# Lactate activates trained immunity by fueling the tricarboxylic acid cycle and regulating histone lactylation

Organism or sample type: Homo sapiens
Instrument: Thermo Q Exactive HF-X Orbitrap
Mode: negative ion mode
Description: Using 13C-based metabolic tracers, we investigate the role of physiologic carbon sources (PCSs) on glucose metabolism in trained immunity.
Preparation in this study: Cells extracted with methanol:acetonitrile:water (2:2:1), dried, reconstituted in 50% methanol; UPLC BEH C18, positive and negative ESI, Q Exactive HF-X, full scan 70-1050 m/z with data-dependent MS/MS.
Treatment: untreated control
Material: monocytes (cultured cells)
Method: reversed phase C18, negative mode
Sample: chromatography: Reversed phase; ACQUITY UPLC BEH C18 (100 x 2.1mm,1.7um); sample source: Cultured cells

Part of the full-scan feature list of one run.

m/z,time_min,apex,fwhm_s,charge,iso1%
415.1724,8.44,1.9e4,4,1,24
483.1599,8.44,8.2e3,4,-,-
505.1418,8.44,4.5e3,4,-,-
573.1305,8.44,3.0e3,4,-,-
445.1829,8.44,2.6e3,5,-,-
545.1336,8.44,2.6e3,3,-,-
461.2148,8.44,2.2e3,4,-,-
496.2651,8.44,1.9e3,29,-,-
437.1544,8.45,6.2e3,5,1,24
588.2598,8.45,4.5e3,5,1,42
447.1098,8.45,2.9e3,3,-,-
637.4710,8.45,2.7e3,3,1,59
583.0858,8.45,2.6e3,4,-,-
479.2593,8.45,1.9e3,2,-,-
405.1913,8.45,1.9e3,7,-,-
633.2715,8.45,1.8e4,4,1,26
402.2331,8.45,1.0e4,6,1,21
449.2144,8.45,8.3e3,4,1,28
583.4421,8.45,4.3e3,4,1,45
441.1903,8.45,4.1e3,3,1,29
443.2218,8.45,1.8e3,4,-,-
439.1841,8.45,1.8e3,2,-,-
429.2504,8.46,1.9e4,4,1,28
419.2214,8.46,1.7e4,4,1,22
448.3078,8.46,8.0e3,3,-,-
531.3005,8.46,6.8e3,4,1,32
517.2016,8.46,3.5e3,4,-,-
630.4628,8.46,3.3e3,3,-,-
434.1604,8.46,2.5e3,4,-,-
541.2579,8.46,2.4e3,10,-,-
646.3025,8.47,2.1e3,7,-,-
409.2244,8.47,1.9e3,11,-,-
492.2740,8.47,1.1e4,4,1,21
580.3277,8.47,9.6e3,3,1,25
636.8333,8.47,3.9e3,21,-,-
444.2014,8.48,7.7e3,10,1,36
391.2136,8.48,7.2e3,5,1,26
414.1956,8.48,4.7e3,5,-,-
458.1442,8.48,3.1e3,14,-,-
465.2506,8.48,1.9e3,5,-,-
562.8274,8.48,1.9e3,16,-,-
495.1985,8.49,1.8e4,9,-,-
403.2304,8.49,9.7e3,5,1,24
641.4852,8.49,3.7e3,5,-,-
585.1689,8.49,3.7e3,9,-,-
631.1756,8.49,3.6e3,9,-,-
448.1753,8.49,3.6e3,3,-,-
464.2121,8.49,2.9e3,8,-,-
553.1569,8.49,2.4e3,5,-,-
459.1479,8.49,2.0e3,12,-,-
438.2142,8.49,8.5e3,4,1,26
612.2902,8.49,7.4e3,5,1,27
481.2084,8.49,1.9e3,7,-,-
436.2996,8.49,1.8e3,6,-,-
477.3231,8.50,2.2e3,6,-,-
517.3178,8.51,8.0e3,3,1,47
496.2018,8.51,4.5e3,10,-,-
422.8396,8.51,1.9e3,6,-,-
459.1381,8.51,1.1e4,40,-,-
563.1870,8.51,9.6e3,8,1,24
417.1823,8.51,8.8e3,9,1,28
393.1834,8.51,8.5e3,7,-,-
411.2421,8.51,7.7e3,15,-,-
559.2896,8.51,6.2e3,21,-,-
462.8791,8.51,6.2e3,23,-,-
578.3118,8.51,5.5e3,3,-,-
517.1803,8.51,4.4e3,6,-,-
607.1742,8.51,4.2e3,3,-,-
490.2582,8.51,3.9e3,4,-,-
404.2483,8.51,3.8e3,3,-,-
399.2348,8.51,3.1e3,22,-,-
507.2891,8.51,2.8e3,3,-,-
595.1244,8.51,2.6e3,7,-,-
647.3429,8.51,2.6e3,13,-,-
570.8866,8.51,2.3e3,35,-,-
457.2080,8.51,2.2e3,4,-,-
533.1723,8.51,2.0e3,4,-,-
634.3393,8.51,1.9e3,6,-,-
626.8045,8.51,1.9e3,25,-,-
446.2589,8.51,1.8e3,7,-,-
639.1134,8.51,1.8e3,4,-,-
601.1609,8.51,1.8e3,3,-,-
539.1854,8.52,9.9e3,3,1,27
420.2013,8.52,9.6e3,4,-,-
521.2527,8.52,8.7e3,3,-,-
566.2789,8.52,7.6e3,3,1,29
561.1693,8.52,5.4e3,4,-,-
401.1972,8.52,5.3e3,9,-,-
530.8929,8.52,4.7e3,30,-,-
391.1690,8.52,4.4e3,3,-,-
395.1798,8.52,3.7e3,3,-,-
634.2673,8.52,3.6e3,2,-,-
390.8926,8.52,3.2e3,10,-,-
425.1197,8.52,2.9e3,2,-,-
529.1568,8.52,2.9e3,3,-,-
435.1482,8.52,2.8e3,3,-,-
442.2281,8.52,2.7e3,3,-,-
461.1696,8.52,2.5e3,4,-,-
629.1578,8.52,2.3e3,3,-,-
622.3402,8.52,2.3e3,15,-,-
598.8813,8.52,2.1e3,9,-,-
410.2015,8.52,2.1e3,3,-,-
437.2014,8.52,1.9e3,4,-,-
493.1804,8.53,5.2e3,4,-,-
447.2373,8.53,3.7e3,5,-,-
454.9211,8.53,2.6e3,2,-,-
398.2191,8.53,2.2e3,10,-,-
393.1662,8.53,2.0e3,3,-,-
435.2410,8.53,1.9e3,16,-,-
450.9273,8.54,1.8e4,3,1,12
449.1751,8.54,5.9e3,3,1,33
395.2924,8.54,4.9e3,4,-,-
597.4577,8.54,3.3e3,3,-,-
501.2894,8.54,2.5e3,3,-,-
402.2014,8.54,2.4e3,3,-,-
571.1248,8.54,2.2e3,3,-,-
503.1357,8.54,2.1e3,4,-,-
476.9189,8.54,1.8e3,21,-,-
460.9005,8.54,1.8e3,8,-,-
569.2542,8.54,1.8e3,3,-,-
459.2034,8.54,1.2e4,3,1,34
646.3410,8.54,6.4e3,20,-,-
399.1405,8.54,2.8e3,3,-,-
485.1697,8.54,2.8e3,13,-,-
537.1993,8.54,2.5e3,6,-,-
409.2615,8.54,2.3e3,2,-,-
539.2265,8.54,2.1e3,2,-,-
470.1697,8.54,2.0e3,21,-,-
466.8904,8.54,1.9e3,7,-,-
447.0649,8.55,5.7e3,3,-,-
405.2328,8.55,5.3e3,2,-,-
460.1410,8.55,2.4e3,10,-,-
565.1276,8.55,2.3e3,29,-,-
467.1265,8.55,2.1e3,5,-,-
537.2542,8.55,1.8e3,5,-,-
574.4610,8.56,8.1e3,5,1,21
464.9212,8.56,5.5e3,27,-,-
591.2572,8.56,3.4e3,4,-,-
558.8890,8.56,2.9e3,14,-,-
426.8975,8.56,2.1e3,17,3,121
390.9166,8.56,2.0e3,36,-,-
445.1442,8.56,3.6e3,5,-,-
483.3810,8.56,2.9e3,3,-,-
392.9128,8.56,2.3e3,13,-,-
515.3021,8.56,2.0e3,7,-,-
548.8590,8.57,2.2e3,36,-,-
447.1720,8.57,1.9e3,5,-,-
473.2438,8.58,5.2e3,11,-,-
636.0889,8.58,3.1e3,4,-,-
594.9650,8.58,2.6e3,3,-,-
494.2668,8.58,2.5e3,8,-,-
398.2010,8.58,2.2e3,8,-,-
404.9301,8.58,2.0e3,11,-,-
530.9679,8.58,1.9e3,2,-,-
430.9095,8.58,1.8e3,16,-,-
490.9004,8.58,4.5e3,20,-,-
430.2300,8.58,4.5e3,21,-,-
409.2620,8.58,3.0e3,8,-,-
428.2486,8.58,3.0e3,3,-,-
554.3181,8.58,2.6e3,5,-,-
587.4733,8.58,2.5e3,3,-,-
446.2018,8.58,2.4e3,4,-,-
531.3333,8.58,2.2e3,2,-,-
504.8664,8.58,1.9e3,18,-,-
405.2460,8.58,1.9e3,3,-,-
455.3174,8.58,1.8e3,3,-,-
564.2965,8.59,8.6e3,3,1,33
604.3275,8.59,4.3e3,3,-,-
418.9120,8.59,3.1e3,10,-,-
449.2560,8.59,2.6e3,10,-,-
474.2272,8.59,2.4e3,3,-,-
461.2556,8.59,2.2e3,5,-,-
405.1888,8.59,2.0e3,10,-,-
601.2620,8.60,4.1e3,3,-,-
610.3398,8.60,3.9e3,4,1,51
428.2232,8.60,3.4e3,16,-,-
522.2847,8.60,3.3e3,5,-,-
489.2112,8.60,2.1e3,4,-,-
394.8917,8.61,1.7e4,74,1,7
423.1856,8.61,1.5e4,3,1,23
584.2648,8.61,1.3e4,6,-,-
579.2801,8.61,1.3e4,3,1,24
396.9338,8.61,1.1e4,35,-,-
476.2427,8.61,8.0e3,3,-,-
570.2491,8.61,4.6e3,4,-,-
516.2741,8.61,4.5e3,3,-,-
458.2593,8.61,4.4e3,7,-,-
617.4094,8.61,3.8e3,3,-,-
465.2505,8.61,3.7e3,3,-,-
475.1577,8.61,3.6e3,7,-,-
532.9085,8.61,3.0e3,10,-,-
474.9031,8.61,2.9e3,9,-,-
566.2565,8.61,2.8e3,5,-,-
425.2205,8.61,2.6e3,5,-,-
504.9137,8.61,2.5e3,24,-,-
460.1962,8.61,2.3e3,5,-,-
479.2297,8.61,2.3e3,8,-,-
430.9292,8.61,2.0e3,27,-,-
567.2037,8.61,1.9e3,9,-,-
521.2284,8.61,1.9e3,13,-,-
